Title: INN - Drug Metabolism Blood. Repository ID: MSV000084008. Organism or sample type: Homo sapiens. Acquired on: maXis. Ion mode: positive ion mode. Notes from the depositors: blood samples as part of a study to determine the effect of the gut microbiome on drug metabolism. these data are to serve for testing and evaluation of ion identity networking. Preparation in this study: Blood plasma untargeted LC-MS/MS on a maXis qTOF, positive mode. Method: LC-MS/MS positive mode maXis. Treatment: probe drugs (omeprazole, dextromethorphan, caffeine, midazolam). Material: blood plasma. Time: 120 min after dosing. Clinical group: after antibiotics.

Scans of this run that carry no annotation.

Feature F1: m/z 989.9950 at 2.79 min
368.104 <999>  989.991 <780>  917.208 <292>  727.218 <239>  878.776 <210>  923.959 <210>  270.980 <205>  370.111 <180>  478.978 <180>  770.674 <161>  220.038 <156>  368.074 <156>  980.245 <156>  121.024 <141>  367.156 <136>  369.107 <136>  978.534 <136>  930.250 <132>  943.301 <132>  624.051 <127>  847.893 <127>  900.380 <127>  279.282 <117>  319.139 <117>  819.877 <117>  851.194 <117>  563.252 <112>  616.061 <112>

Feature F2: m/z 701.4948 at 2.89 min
644.011 <999>  701.490 <402>  645.015 <111>  518.801 <84>  528.238 <74>  519.800 <63>  278.852 <56>  90.976 <53>  213.933 <51>  594.850 <48>  499.009 <46>  556.791 <46>  618.088 <46>  654.382 <46>  694.680 <46>  555.213 <45>  621.045 <45>  326.865 <43>  506.812 <43>  329.093 <42>  644.267 <40>  478.054 <37>  643.704 <37>  358.282 <34>  570.891 <34>  685.977 <34>  501.868 <32>  561.946 <32>

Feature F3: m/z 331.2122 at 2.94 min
331.212 <999>  329.120 <187>  182.063 <149>  255.106 <149>  149.076 <101>  301.126 <88>  313.280 <83>  219.035 <71>  296.133 <68>  191.077 <66>  313.217 <66>  307.217 <63>  168.103 <61>  82.027 <55>  242.070 <55>  296.258 <55>  266.023 <53>

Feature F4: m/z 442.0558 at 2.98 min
182.062 <999>  362.099 <328>  151.096 <164>  252.977 <159>  439.390 <139>  209.066 <108>  353.260 <108>  280.140 <96>  317.187 <96>  364.097 <96>  331.026 <93>  277.103 <91>  416.969 <79>  243.022 <68>  282.123 <54>  341.231 <48>

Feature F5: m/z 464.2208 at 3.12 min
464.220 <999>  297.122 <269>  380.932 <88>  298.123 <83>  314.137 <80>  301.139 <75>  336.027 <75>  441.811 <75>  206.927 <73>  358.859 <68>  397.031 <65>  252.907 <60>  401.009 <60>  406.971 <60>  157.099 <48>

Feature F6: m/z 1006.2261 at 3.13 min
644.016 <999>  676.558 <128>  274.098 <119>  988.120 <108>  135.007 <103>  571.747 <99>  914.153 <79>  817.701 <75>  187.103 <70>  227.128 <70>  645.028 <70>  646.792 <70>  967.810 <70>  627.169 <68>  643.306 <66>  694.862 <66>  415.213 <64>  432.894 <64>  395.237 <62>  649.945 <62>  752.784 <62>  887.659 <59>  910.832 <57>  889.863 <55>  627.720 <53>  645.075 <53>  942.814 <53>  385.200 <48>

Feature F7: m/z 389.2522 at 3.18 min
185.096 <999>  389.250 <588>  186.099 <192>  113.025 <122>  225.094 <111>  307.093 <74>  131.031 <71>  305.932 <68>  384.081 <55>  283.121 <54>  348.656 <54>  310.135 <51>  170.070 <49>  325.106 <49>  232.077 <48>  287.911 <46>  334.896 <46>  195.073 <43>  353.106 <42>  377.140 <42>  115.038 <38>  349.067 <38>  323.094 <37>  327.065 <35>  209.098 <32>  387.188 <31>  355.111 <29>  367.028 <29>

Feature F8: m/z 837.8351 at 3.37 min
343.205 <999>  215.141 <422>  328.226 <295>  187.142 <248>  277.119 <232>  217.142 <159>  441.251 <131>  213.157 <123>  344.209 <118>  119.049 <117>  591.302 <117>  216.145 <114>  120.082 <111>  329.227 <104>  345.222 <103>  427.292 <103>  429.294 <103>  331.181 <97>  358.215 <97>  636.314 <95>  188.146 <94>  362.209 <90>  794.994 <89>  837.837 <86>  475.295 <80>  399.286 <76>  87.094 <75>  785.389 <73>

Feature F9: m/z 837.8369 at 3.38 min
343.209 <999>  328.220 <331>  187.145 <303>  215.139 <256>  251.125 <154>  277.119 <127>  329.232 <123>  344.203 <118>  272.177 <114>  837.840 <109>  246.133 <108>  703.409 <100>  245.122 <99>  202.091 <98>  185.165 <97>  793.389 <91>  782.913 <81>  831.996 <81>  120.078 <80>  255.154 <78>  373.188 <78>  428.298 <77>  257.132 <74>  399.305 <74>  217.136 <72>  427.287 <71>  175.120 <70>  229.128 <70>

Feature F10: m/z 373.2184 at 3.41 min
373.218 <999>  348.009 <146>  358.015 <134>  311.150 <131>  102.063 <125>  297.985 <113>  337.049 <107>  246.897 <101>  246.946 <101>  131.000 <92>  290.009 <92>  120.978 <83>  279.050 <81>  200.861 <78>  238.882 <78>  310.955 <72>  338.961 <69>  247.170 <66>  256.226 <66>  337.243 <66>  332.870 <57>  300.859 <51>

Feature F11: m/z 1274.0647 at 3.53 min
1269.579 <999>  1274.051 <916>  226.118 <814>  1267.525 <629>  463.216 <564>  1253.645 <555>  1194.563 <537>  1228.802 <518>  1260.424 <518>  1202.364 <509>  1241.488 <500>  1256.673 <500>  887.162 <481>  201.125 <453>  761.397 <453>  1114.089 <453>  1164.361 <444>  1242.923 <425>  341.154 <398>  1057.001 <398>  398.985 <388>  462.215 <388>  1203.938 <388>  1078.223 <379>  1206.760 <379>

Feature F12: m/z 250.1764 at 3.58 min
250.180 <999>  173.992 <85>  175.034 <80>  202.951 <78>  80.947 <69>  205.107 <67>  233.151 <63>  118.000 <52>  208.855 <43>

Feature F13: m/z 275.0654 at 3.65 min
275.065 <999>  209.189 <14>  212.136 <14>

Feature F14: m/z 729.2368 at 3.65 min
517.153 <999>  518.157 <340>  499.143 <320>  500.145 <101>  519.157 <72>  269.046 <69>  323.081 <53>  305.066 <24>  287.058 <24>  521.142 <23>  275.063 <23>

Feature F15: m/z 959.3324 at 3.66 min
517.153 <999>  499.142 <367>  518.156 <255>  729.237 <139>  500.146 <106>  519.158 <63>  730.238 <51>  269.048 <31>  287.057 <23>  521.151 <21>

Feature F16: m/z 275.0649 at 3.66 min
275.068 <999>  136.929 <38>  256.263 <38>  231.904 <35>  153.950 <29>  255.213 <28>  273.183 <28>

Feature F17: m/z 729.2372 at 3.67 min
517.151 <999>  518.156 <305>  499.144 <277>  269.046 <90>  519.155 <61>  287.058 <51>  323.078 <50>  500.147 <42>  521.152 <25>  305.073 <24>  256.043 <21>  241.050 <20>

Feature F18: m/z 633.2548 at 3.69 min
299.139 <999>  427.139 <291>  255.117 <204>  327.104 <176>  205.092 <173>  295.143 <167>  631.221 <164>  241.132 <161>  300.136 <158>  404.966 <152>  533.049 <152>  134.061 <148>  135.091 <148>  429.177 <130>  582.566 <130>  198.082 <127>  282.980 <127>  299.027 <118>  459.288 <118>  271.150 <114>  384.169 <114>  403.219 <114>  609.082 <114>  241.107 <111>  411.162 <111>  412.175 <108>  206.787 <105>  320.794 <102>

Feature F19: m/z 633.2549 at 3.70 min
633.262 <999>  299.138 <522>  300.138 <193>  427.150 <120>  429.171 <119>  275.069 <88>  328.145 <87>  560.243 <80>  343.991 <70>  422.996 <66>  483.182 <63>  174.089 <61>  361.197 <61>  217.023 <59>  229.089 <59>  539.023 <58>  539.127 <58>  597.242 <58>  602.076 <58>  142.067 <56>  324.147 <56>  420.213 <56>  496.506 <56>  362.172 <54>  573.204 <54>  316.961 <53>  199.018 <51>  217.100 <51>

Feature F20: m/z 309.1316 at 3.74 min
309.131 <999>  265.097 <100>  307.188 <82>  184.051 <71>  197.155 <65>  192.957 <59>  164.083 <54>  202.899 <48>  141.960 <38>  250.177 <33>

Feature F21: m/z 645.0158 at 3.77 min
645.012 <999>  299.139 <503>  643.239 <383>  642.138 <269>  388.864 <262>  377.170 <248>  253.100 <227>  298.969 <227>  512.914 <220>  236.973 <213>  359.144 <213>  329.055 <205>  571.171 <205>  582.393 <205>  429.169 <198>  274.952 <191>  80.948 <184>  642.299 <184>  337.102 <177>  395.894 <170>  465.154 <163>  470.312 <163>  484.027 <163>  529.666 <149>  527.880 <142>  495.020 <135>  598.041 <128>  603.024 <120>

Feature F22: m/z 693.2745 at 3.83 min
693.272 <999>  355.188 <296>  361.077 <205>  448.778 <155>  395.867 <144>  356.195 <141>  378.720 <138>  662.768 <114>  459.286 <111>  663.004 <105>  676.130 <105>  671.784 <97>  268.847 <94>  269.784 <94>  373.195 <94>  381.705 <94>  518.116 <91>  333.087 <88>  381.785 <88>  468.950 <85>  543.037 <85>  364.740 <82>  650.591 <82>  674.878 <82>  599.156 <76>  680.098 <76>  213.160 <73>  584.882 <73>

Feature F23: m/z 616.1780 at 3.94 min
616.175 <999>  245.937 <618>  393.967 <496>  394.832 <480>  484.095 <427>  165.940 <420>  539.996 <397>  457.993 <359>  614.189 <359>  557.175 <336>  334.006 <320>  289.947 <313>  348.956 <305>  558.017 <305>  225.933 <290>  385.143 <290>  434.951 <290>  349.970 <282>  394.775 <282>  394.737 <275>  510.986 <275>  384.817 <267>  164.962 <259>  243.915 <259>  330.861 <259>  390.199 <252>  430.002 <252>  460.257 <252>

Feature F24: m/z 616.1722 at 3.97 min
539.999 <999>  475.984 <837>  331.959 <810>  393.969 <702>  556.843 <702>  285.946 <675>  274.931 <662>  557.159 <608>  318.151 <594>  495.998 <567>  614.111 <540>  614.610 <540>  228.914 <513>  290.925 <500>  566.999 <500>  165.942 <486>  313.113 <473>  237.099 <459>  374.138 <446>  511.060 <446>  121.993 <432>  229.918 <432>  257.191 <432>  455.978 <432>  494.003 <432>  560.949 <419>  212.113 <405>  251.030 <405>

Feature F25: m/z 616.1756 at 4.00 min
616.180 <999>  477.989 <551>  558.012 <220>  309.952 <211>  583.040 <202>  266.928 <188>  393.190 <170>  475.987 <157>  558.142 <152>  310.937 <148>  611.337 <148>  541.129 <139>  268.994 <134>  364.728 <125>  414.952 <125>  247.930 <121>  455.964 <121>  195.174 <116>  425.266 <116>  495.999 <107>  557.957 <107>  451.025 <103>  540.016 <103>  250.918 <99>  601.147 <99>  226.947 <94>  352.944 <94>  212.909 <90>

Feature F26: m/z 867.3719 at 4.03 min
453.166 <999>  454.163 <118>  455.163 <116>  684.074 <113>  437.185 <106>  685.542 <96>  701.246 <63>  575.040 <58>  217.077 <55>  374.292 <54>  666.980 <54>  605.051 <49>  149.021 <48>  540.167 <48>  705.974 <46>  801.772 <46>  545.292 <43>  283.929 <42>  783.053 <42>  842.398 <42>  856.948 <42>  242.145 <40>  750.019 <40>  572.897 <39>  577.779 <39>  603.543 <39>  634.148 <39>  686.225 <39>

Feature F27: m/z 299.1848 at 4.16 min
299.182 <999>  243.214 <141>  259.145 <104>  239.098 <94>  124.122 <91>  282.271 <86>  251.999 <60>  254.185 <52>

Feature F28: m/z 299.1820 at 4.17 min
299.183 <999>  253.175 <109>  219.090 <60>  282.297 <56>  237.929 <52>  271.137 <47>  152.110 <45>  240.110 <41>  211.121 <37>  228.933 <37>  297.144 <33>

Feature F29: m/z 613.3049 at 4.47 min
313.156 <999>  611.285 <663>  613.298 <440>  314.158 <273>  241.132 <220>  573.292 <141>  577.340 <135>  299.137 <129>  597.186 <129>  587.275 <122>  548.956 <119>  264.900 <110>  313.066 <110>  437.062 <107>  581.378 <107>  300.144 <104>  312.141 <104>  467.070 <101>  313.270 <97>  339.271 <97>  226.955 <94>  403.774 <94>  599.234 <94>  311.139 <91>  483.008 <91>  509.104 <91>  575.348 <85>  241.929 <75>

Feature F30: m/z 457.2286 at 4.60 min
80.948 <999>  361.278 <724>  410.155 <678>  82.945 <532>  397.178 <476>  273.224 <449>  407.151 <440>  287.241 <431>  269.238 <422>  133.101 <403>  352.754 <403>  441.289 <394>  278.306 <385>  354.811 <385>  415.079 <385>  133.983 <376>  446.882 <376>  207.139 <367>  322.874 <367>  426.016 <367>  455.309 <367>  313.275 <357>  185.145 <348>  201.162 <348>  260.908 <348>  259.246 <339>  432.532 <330>  447.194 <330>

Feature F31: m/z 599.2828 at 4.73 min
313.151 <999>  341.305 <765>  314.161 <552>  342.306 <176>  155.011 <115>  366.715 <115>  349.679 <113>  557.062 <107>  494.838 <104>  536.183 <104>  313.082 <98>  475.144 <92>  254.098 <87>  285.156 <87>  582.249 <84>  317.041 <81>  521.336 <78>  416.163 <75>  506.850 <75>  371.955 <72>  583.319 <72>  301.138 <69>  358.702 <69>  378.905 <66>  346.005 <55>  560.963 <55>

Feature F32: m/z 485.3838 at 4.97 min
325.285 <999>  149.138 <939>  279.240 <939>  373.342 <939>  235.253 <919>  483.312 <919>  111.081 <859>  123.080 <819>  208.118 <819>  467.352 <799>  468.382 <759>  300.260 <739>  299.259 <699>  159.078 <679>  302.789 <639>  429.252 <639>  109.105 <619>  261.220 <619>  359.213 <619>  80.947 <599>  389.328 <599>  449.342 <599>  449.366 <599>  443.321 <579>  185.119 <559>  418.376 <519>  281.274 <500>  109.064 <479>

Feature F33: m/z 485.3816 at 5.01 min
431.351 <999>  483.356 <925>  319.253 <777>  165.122 <592>  263.166 <506>  155.105 <493>  275.203 <493>  449.371 <481>  111.119 <469>  445.200 <469>  141.119 <456>  482.382 <456>  111.064 <444>  275.307 <419>  359.250 <419>  381.319 <419>  447.335 <419>  349.270 <407>  97.099 <395>  173.131 <395>  192.863 <395>  261.135 <395>  373.234 <395>  425.206 <395>  173.988 <382>  395.281 <382>  437.358 <382>  123.111 <370>

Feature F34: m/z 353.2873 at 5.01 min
331.306 <999>  313.292 <150>  121.068 <147>  147.086 <122>  332.304 <122>  147.108 <117>  145.110 <112>  75.027 <109>  251.209 <109>  129.073 <103>  89.042 <101>  331.205 <95>  333.272 <95>  337.269 <90>  131.085 <84>  95.018 <79>  149.096 <79>  181.020 <76>  295.269 <73>  294.875 <71>  349.309 <71>  87.026 <68>  276.239 <65>  309.243 <63>  312.806 <52>

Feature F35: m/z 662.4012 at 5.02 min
414.299 <999>  333.162 <129>  283.266 <126>  536.290 <126>  186.111 <110>  469.247 <104>  662.403 <101>  623.375 <95>  625.326 <95>  229.157 <91>  299.178 <88>  596.430 <88>  629.431 <85>  643.590 <85>  491.770 <82>  587.149 <82>  163.151 <79>  252.154 <79>  304.189 <79>  177.084 <76>  416.303 <76>  637.219 <76>  650.171 <76>  491.340 <72>  585.358 <72>  481.820 <69>  644.409 <69>  659.611 <69>

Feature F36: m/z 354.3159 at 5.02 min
331.303 <999>  354.321 <489>  313.296 <360>  131.087 <193>  351.324 <124>  332.298 <118>  349.309 <118>  245.237 <110>  153.160 <102>  129.072 <99>  135.079 <99>  229.051 <86>  113.075 <81>  95.014 <72>  329.193 <70>  350.310 <67>  293.267 <62>  296.276 <62>  310.934 <54>  123.105 <48>  117.075 <46>  127.093 <46>  312.115 <43>

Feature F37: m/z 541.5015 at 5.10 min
541.504 <999>  507.317 <168>  539.367 <139>  349.941 <136>  492.871 <136>  337.161 <134>  523.509 <131>  126.063 <128>  372.294 <122>  283.283 <119>  360.299 <113>  509.310 <113>  223.130 <110>  244.214 <99>  469.202 <99>  234.899 <96>  317.180 <93>  517.020 <90>  241.124 <87>  262.131 <87>  272.198 <84>  307.932 <84>  361.022 <84>  466.081 <84>  502.319 <84>  501.259 <81>  481.391 <75>  323.210 <73>

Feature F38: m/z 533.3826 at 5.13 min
531.367 <999>  533.375 <483>  301.208 <355>  389.341 <150>  517.402 <131>  373.286 <128>  191.185 <120>  214.966 <115>  139.110 <109>  489.253 <109>  519.404 <109>  275.097 <106>  471.344 <106>  531.771 <106>  185.091 <101>  325.065 <101>  256.915 <98>  320.186 <98>  529.260 <98>  499.385 <96>  169.097 <93>  351.108 <93>  293.257 <90>  331.260 <90>  434.327 <87>  513.361 <87>  274.195 <85>  410.169 <85>

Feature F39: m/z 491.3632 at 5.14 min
489.355 <999>  488.346 <253>  473.367 <159>  474.367 <131>  475.371 <131>  205.113 <122>  303.221 <122>  189.164 <111>  384.192 <111>  240.039 <108>  175.152 <100>  488.395 <100>  105.941 <94>  279.917 <94>  269.155 <91>  371.224 <91>  184.896 <88>  198.134 <83>  157.086 <80>  312.842 <80>  161.132 <71>  208.974 <71>  243.143 <71>  257.064 <71>  139.113 <68>  201.165 <68>  142.098 <65>  281.142 <65>

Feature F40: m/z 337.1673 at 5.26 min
337.168 <999>  189.004 <343>  185.011 <242>  253.073 <209>  335.148 <202>  170.997 <122>  227.047 <122>  281.107 <120>  217.046 <112>  239.053 <106>  225.039 <102>  235.100 <99>  140.987 <97>  203.022 <95>  229.039 <90>  200.996 <89>  165.017 <79>  211.021 <79>  241.076 <79>  245.057 <79>  319.190 <79>  174.987 <77>  335.253 <77>  225.018 <76>  209.086 <70>  243.051 <69>  293.114 <63>  277.137 <60>

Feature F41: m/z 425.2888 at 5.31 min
425.286 <999>  405.348 <126>  240.234 <112>  389.329 <112>  173.135 <104>  214.138 <104>  387.207 <99>  253.116 <97>  370.709 <94>  423.204 <94>  423.292 <94>  377.254 <89>  177.126 <87>  207.143 <77>  83.079 <74>  303.852 <74>  81.107 <72>  109.094 <72>  111.117 <72>  373.214 <67>  387.320 <64>  215.173 <62>  282.175 <59>  369.326 <59>  369.307 <57>  184.948 <55>  192.871 <55>  250.171 <52>

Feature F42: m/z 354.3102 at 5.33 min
331.306 <999>  313.290 <337>  314.300 <296>  99.062 <232>  332.307 <226>  335.292 <194>  193.150 <153>  246.074 <146>  295.275 <143>  76.029 <137>  149.137 <137>  75.029 <130>  147.086 <127>  329.282 <127>  153.103 <124>  181.128 <124>  227.196 <124>  80.950 <121>  336.304 <121>  97.103 <118>  302.799 <118>  76.997 <115>  113.076 <111>  175.113 <111>  273.226 <108>  127.096 <105>  141.106 <105>  128.106 <102>

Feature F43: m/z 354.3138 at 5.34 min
331.303 <999>  354.317 <311>  295.286 <217>  332.317 <196>  77.004 <184>  95.016 <153>  314.299 <148>  117.071 <131>  147.079 <129>  296.288 <110>  313.296 <108>  75.025 <105>  349.318 <103>  89.040 <96>  99.064 <91>  93.068 <88>  132.090 <88>  99.119 <81>  79.019 <79>  193.191 <76>  141.111 <74>  187.145 <74>  113.073 <72>  200.902 <72>  205.194 <72>  319.304 <69>  141.165 <67>  115.057 <65>

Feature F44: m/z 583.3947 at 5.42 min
583.396 <999>  565.389 <575>  567.395 <307>  566.380 <245>  581.375 <135>  527.403 <130>  287.171 <115>  260.134 <113>  558.013 <113>  568.250 <102>  417.152 <99>  289.176 <91>  89.060 <88>  445.246 <88>  145.904 <86>  438.341 <86>  581.323 <86>  293.218 <84>  225.097 <82>  563.437 <82>  424.260 <80>  567.457 <80>  581.246 <77>  118.088 <75>  360.226 <75>  507.301 <73>  553.516 <73>  261.183 <71>

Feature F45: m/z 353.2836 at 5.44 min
331.304 <999>  93.037 <338>  161.095 <288>  209.080 <262>  167.166 <242>  146.022 <217>  101.044 <212>  107.050 <182>  125.130 <177>  331.155 <172>  195.208 <166>  331.233 <166>  97.057 <161>  111.078 <161>  137.130 <161>  349.184 <161>  332.305 <151>  149.104 <146>  309.899 <146>  203.019 <141>  113.079 <136>  149.053 <136>  159.035 <131>  99.061 <126>  75.027 <121>  292.152 <121>  296.280 <121>  321.132 <121>

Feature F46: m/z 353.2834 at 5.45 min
331.300 <999>  313.292 <460>  79.021 <238>  295.284 <236>  97.101 <214>  117.071 <184>  283.057 <130>  314.310 <127>  113.078 <119>  121.101 <119>  314.292 <116>  349.312 <116>  143.141 <114>  131.085 <111>  332.301 <108>  169.137 <100>  145.107 <97>  170.996 <97>  351.209 <97>  322.201 <89>  331.830 <89>  147.081 <87>  158.990 <87>  230.139 <87>  285.259 <84>  333.306 <84>  126.078 <81>  131.069 <81>

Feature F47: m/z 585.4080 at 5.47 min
361.233 <999>  585.411 <925>  362.236 <284>  583.253 <72>  359.209 <63>  549.279 <59>  546.296 <58>  557.983 <58>  327.224 <55>  363.238 <55>  461.758 <55>  269.010 <51>  472.489 <51>  140.065 <46>  209.009 <46>  259.239 <46>  299.147 <44>  483.869 <44>  583.332 <44>  161.133 <41>  191.144 <41>  582.379 <41>  347.249 <40>  424.715 <40>  505.429 <39>  560.168 <39>  304.823 <37>  173.993 <36>

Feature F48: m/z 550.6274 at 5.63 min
550.629 <999>  530.437 <116>  127.080 <105>  547.413 <99>  353.266 <90>  191.145 <86>  485.259 <82>  413.329 <80>  283.243 <78>  484.288 <73>  191.106 <71>  401.022 <71>  529.433 <69>  297.087 <62>  509.282 <62>  515.446 <62>  217.192 <60>  335.151 <60>  517.333 <58>  159.116 <56>  493.399 <56>  511.404 <56>  548.432 <56>  147.116 <54>  376.375 <54>  535.446 <54>  374.309 <50>  125.057 <49>

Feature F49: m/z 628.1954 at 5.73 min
355.072 <999>  371.101 <664>  356.067 <516>  372.103 <422>  223.065 <369>  445.116 <184>  297.080 <166>  281.049 <149>  285.011 <129>  393.206 <115>  299.061 <102>  299.087 <102>  357.063 <102>  625.040 <102>  344.231 <97>  359.036 <93>  373.095 <91>  473.348 <91>  361.017 <84>  391.306 <84>  373.078 <81>  300.077 <79>  341.018 <79>  375.077 <79>  225.042 <77>  186.983 <75>  360.032 <75>  341.133 <73>

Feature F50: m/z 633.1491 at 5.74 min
633.151 <999>  373.095 <72>  223.066 <60>  225.062 <47>  224.064 <40>  355.067 <35>  357.069 <31>  356.077 <28>  331.104 <27>  616.482 <25>  631.447 <25>  268.989 <23>  302.063 <20>  615.464 <18>  613.478 <18>  306.145 <17>  575.025 <17>  269.991 <17>  174.030 <17>  299.072 <17>  631.383 <17>  199.145 <16>  445.317 <16>  216.930 <16>  281.083 <16>  473.191 <16>  215.087 <15>  462.366 <15>

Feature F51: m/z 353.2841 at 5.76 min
353.279 <999>  313.292 <279>  331.302 <274>  185.042 <162>  158.961 <95>  215.177 <93>  181.196 <88>  279.145 <86>  350.321 <83>  99.062 <81>  285.013 <79>  115.075 <76>  161.105 <69>  211.156 <67>  168.871 <64>  291.146 <64>  295.299 <62>  349.324 <55>  335.339 <48>  230.142 <43>  349.138 <43>
